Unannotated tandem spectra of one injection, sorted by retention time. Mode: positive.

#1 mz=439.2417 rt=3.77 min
strong (>30%): 439.2405
medium (5-30%): 204.1019 293.2033 205.1049 147.0438 292.2015 337.0923 337.0542 148.0466 337.1476
weak (<5%): 336.6995 293.1755 311.8556 337.2062 64.8973

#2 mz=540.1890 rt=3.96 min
strong (>30%): 209.0804
medium (5-30%): 177.0543 181.0854 149.0595 153.0907 93.0338
weak (<5%): 223.0425 121.0647 191.0706 125.0598

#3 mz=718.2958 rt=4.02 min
strong (>30%): 121.0284 436.2226
medium (5-30%): 718.2943 283.0813 265.0696 127.0393
weak (<5%): 467.4745 522.9036 473.9916 569.3980 57.9896 55.9612

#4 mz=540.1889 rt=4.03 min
strong (>30%): 209.0804
medium (5-30%): 181.0856 177.0543 149.0594 153.0904 223.0415 93.0337
weak (<5%): 125.0596 121.0648 191.0696 167.0696

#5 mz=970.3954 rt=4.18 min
strong (>30%): 177.0543 922.3755 436.2227 339.1063
medium (5-30%): 325.1073 321.0987 745.8398 337.0977 175.0403 127.0392 957.2710 833.1194 348.1260 169.8304 267.2268 642.6755 271.8952 69.0343 201.0539

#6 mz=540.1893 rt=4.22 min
strong (>30%): 209.0805
medium (5-30%): 177.0544 181.0855 149.0594 153.0910
weak (<5%): 93.0338 223.0418 125.0597 121.0649

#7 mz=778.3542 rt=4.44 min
strong (>30%): 436.2221 778.3545 163.0750
medium (5-30%): 135.0797 181.0859 343.1400 325.1272 348.1232 127.0390 261.1125 674.3433 771.7988
weak (<5%): 245.9059 231.1010 149.0595 265.0845 119.0611 303.6806 181.1714 184.0792 54.0175 55.0537

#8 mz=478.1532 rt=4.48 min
strong (>30%): 146.0598 327.1223 137.0594 339.1229 357.1328
medium (5-30%): 191.0700 177.0543 307.0956 337.1598 161.0593 337.1232 285.1097 295.0944 389.1050 337.2149 215.0678 156.0561
weak (<5%): 255.3002 120.9848

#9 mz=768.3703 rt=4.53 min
strong (>30%): 768.3688 436.2215
medium (5-30%): 348.1217 419.1951 265.0854 600.5321 454.3779 441.3792 366.6943 154.9842 262.0354 179.0461 311.8177 74.0658 61.0367 131.0299 334.9167 97.0855 69.9230

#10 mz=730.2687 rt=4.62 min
strong (>30%): 730.2657 504.1840 490.1694
medium (5-30%): 337.1523 337.1205 222.0752 337.2297 224.1539 484.0840 295.1987 145.8372 131.9305 98.0223 95.0985

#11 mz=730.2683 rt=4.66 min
strong (>30%): 730.2680 490.1685 504.1854
medium (5-30%): 337.1196 337.1559 337.0849 444.9110 540.0627

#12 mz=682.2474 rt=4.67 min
strong (>30%): 682.2420
medium (5-30%): 337.1592 337.1226 324.1018 522.9340 445.4348 429.1819 292.0615 436.2214 628.4809

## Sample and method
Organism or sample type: Capparis spinosa
MS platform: Orbitrap Fusion
Sample: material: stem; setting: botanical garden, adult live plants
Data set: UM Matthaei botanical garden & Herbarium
